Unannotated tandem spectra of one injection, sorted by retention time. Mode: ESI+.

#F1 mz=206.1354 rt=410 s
s [over 50%] at m/z 206.139.
m [15 to 50%] at m/z 188.125.
w [up to 15%] at m/z 102.053 113.070 188.079.

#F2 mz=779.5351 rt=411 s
s [over 50%] at m/z 133.086 206.057 408.185 490.099 497.219 521.344 541.972 595.366 679.159 694.989 695.386 715.438 721.394 731.486 760.527 775.599 777.617.
m [15 to 50%] at m/z 513.018.

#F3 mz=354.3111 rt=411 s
s [over 50%] at m/z 89.041 99.062 113.075 129.085 185.172 331.297.
m [15 to 50%] at m/z 101.043 111.062 113.962 123.119 130.080 154.114 295.288 303.268 313.254 313.294 313.346 332.304.

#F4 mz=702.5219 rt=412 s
s [over 50%] at m/z 133.088 503.313.
m [15 to 50%] at m/z 89.066 177.108 221.137 459.280 504.307 685.520.
w [up to 15%] at m/z 175.094 215.199 228.125 283.180 290.201 503.243 505.321 517.295 527.309 700.927.

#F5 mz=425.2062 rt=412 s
s [over 50%] at m/z 281.129 365.191 404.070 423.336.
m [15 to 50%] at m/z 121.069 163.121 167.972 177.157 229.205 242.069 244.184 293.154 309.911 310.133 365.701 366.201 377.224 398.252.

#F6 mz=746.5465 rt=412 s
s [over 50%] at m/z 133.085 177.116 219.124 336.172 384.126 415.259 450.278 547.328 663.482.
m [15 to 50%] at m/z 197.133 353.223 511.357 662.651 683.427 691.531 703.565 743.380 744.395.

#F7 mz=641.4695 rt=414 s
s [over 50%] at m/z 459.283.
m [15 to 50%] at m/z 133.088 177.111 309.191 460.285.
w [up to 15%] at m/z 87.043 133.066 159.140 178.113 265.172 283.180 373.284 432.282 532.818 621.684 638.978 639.409 639.450.

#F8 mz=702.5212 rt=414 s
s [over 50%] at m/z 177.129 185.152 199.167 221.135 241.219 243.092 261.190 267.165 290.901 291.217 353.256 517.273 619.433 620.444 643.422 648.675 700.276 700.453.

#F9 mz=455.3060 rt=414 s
s [over 50%] at m/z 107.086 109.091 145.088 151.078 193.118 229.988 257.059 313.212 329.860 380.705 409.304 422.703 453.288.
m [15 to 50%] at m/z 110.073 175.144 214.021 275.109 326.956.

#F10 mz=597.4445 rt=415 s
s [over 50%] at m/z 415.253.
m [15 to 50%] at m/z 89.061 133.086 177.114 221.135 416.264.
w [up to 15%] at m/z 117.051 185.157 195.119 215.203 227.175 273.244 306.731 321.195 327.277 328.198 346.174 416.038.

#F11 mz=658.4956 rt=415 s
s [over 50%] at m/z 115.111 127.148 162.121 177.111 189.165 196.865 200.123 296.026 335.292 339.218 396.307 399.049 431.248 459.705 475.271 573.384 655.357 656.349.

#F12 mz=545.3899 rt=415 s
s [over 50%] at m/z 95.085 104.023 113.136 133.088 171.172 195.141 265.172 281.300 303.207 307.029 380.093 427.209 428.226 461.070 509.079 543.364 543.859.
m [15 to 50%] at m/z 292.068.

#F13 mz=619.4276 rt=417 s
s [over 50%] at m/z 103.078 117.095 129.094 145.120 161.132 267.180 274.930 296.258 324.248 375.206 398.702 403.156 421.197 558.870 607.360 616.708 617.317 617.411.

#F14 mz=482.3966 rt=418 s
s [over 50%] at m/z 283.175.
m [15 to 50%] at m/z 133.084 284.181 465.376.
w [up to 15%] at m/z 85.096 89.060 131.071 134.095 177.112 195.132 228.173 239.151 257.249 285.186 393.204 466.377 476.090 479.396.

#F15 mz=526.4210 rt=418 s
s [over 50%] at m/z 133.087 327.201 509.413.
m [15 to 50%] at m/z 89.059 221.139 235.147 239.142 327.244 328.201 390.239 417.823 523.633.
w [up to 15%] at m/z 205.148 228.123 283.175 384.313 512.411 524.648.

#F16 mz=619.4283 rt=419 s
s [over 50%] at m/z 131.108 133.108 190.908 249.164 303.247 335.121 394.943 524.284 526.347 540.007 541.299 558.037 597.010 602.522 615.498 617.268 617.341 617.875.

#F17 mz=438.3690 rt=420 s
s [over 50%] at m/z 239.144 416.203.
m [15 to 50%] at m/z 97.097 106.040 107.071 147.103 175.158 209.133 219.179 240.150 271.027 279.086 315.236 357.118 395.221 417.203 421.350 438.373.

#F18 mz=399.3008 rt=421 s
s [over 50%] at m/z 129.089 170.942 241.041 275.209 289.145 291.100 291.190 311.294 321.241 347.349 359.918 374.200 387.263 396.465.
m [15 to 50%] at m/z 384.223.

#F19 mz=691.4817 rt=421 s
s [over 50%] at m/z 89.062 133.100 189.125 233.137 264.233 333.716 347.194 371.178 383.269 458.289 486.308 561.356 651.066 659.840 676.520 683.317 689.476.
m [15 to 50%] at m/z 389.267.

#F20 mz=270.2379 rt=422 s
s [over 50%] at m/z 211.205 229.217.
m [15 to 50%] at m/z 230.218.
w [up to 15%] at m/z 99.117 109.105 117.096 193.194 213.008 229.188 237.010 247.203 247.227 248.916 268.257.

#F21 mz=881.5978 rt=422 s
s [over 50%] at m/z 175.147 228.182 249.168 303.190 313.022 361.987 471.232 471.299 472.240 569.389 578.275 667.766 834.427 864.173 866.139 877.684 878.640 879.591.

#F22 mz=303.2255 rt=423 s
s [over 50%] at m/z 123.118.
m [15 to 50%] at m/z 95.100 107.083 131.086 145.102 151.935 161.127 176.955 188.147 189.970 192.106 199.130 219.135 231.066 247.176 257.227 267.209 299.863.

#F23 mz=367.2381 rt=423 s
s [over 50%] at m/z 116.976 155.084 191.177 202.883 213.042 277.034 319.944 325.214 333.161 341.789 344.167 347.301 365.267.
m [15 to 50%] at m/z 320.031.
w [up to 15%] at m/z 124.013.

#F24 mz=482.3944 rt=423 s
s [over 50%] at m/z 465.376 466.381.
m [15 to 50%] at m/z 89.064 134.087 177.110 207.021 221.108 241.099 248.188 279.164 283.174 342.967 356.288 398.225 399.239 401.221 402.237 445.801.

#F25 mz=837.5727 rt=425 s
s [over 50%] at m/z 147.098 177.107 221.134 301.016 331.289 339.239 405.254 485.300 510.241 551.083 580.300 662.400 813.188 833.620 833.663 833.975.
m [15 to 50%] at m/z 319.223 537.230.

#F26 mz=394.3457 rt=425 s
s [over 50%] at m/z 377.329.
m [15 to 50%] at m/z 348.876 376.262 377.295 378.319.
w [up to 15%] at m/z 103.007 153.101 160.011 183.209 195.116 332.401 333.298 334.326 353.278 357.227 379.307 392.253.

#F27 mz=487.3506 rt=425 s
s [over 50%] at m/z 485.113.
w [up to 15%] at m/z 147.105 177.108 183.064 191.130 218.169 228.122 237.115 250.186 291.021 351.192 361.314 386.111 391.350 447.240 485.057 485.248 485.378.

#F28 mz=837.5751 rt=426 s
s [over 50%] at m/z 228.118 347.197 371.102 384.017 483.382 587.355 667.953 689.490 707.378 714.445 802.822 806.325 807.243 815.466 833.657 834.442 834.636 835.570.

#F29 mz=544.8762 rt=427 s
s [over 50%] at m/z 87.043 89.063 117.106 129.131 198.120 208.091 215.130 219.160 345.242 374.705 417.249 418.732 437.806 464.213 501.382 510.500 537.863 542.582.

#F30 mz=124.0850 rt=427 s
s [over 50%] at m/z 124.087.
m [15 to 50%] at m/z 118.033.

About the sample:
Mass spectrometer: maXis
Preparation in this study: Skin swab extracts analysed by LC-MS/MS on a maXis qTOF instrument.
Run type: pooled QC
Dataset: skin swabs
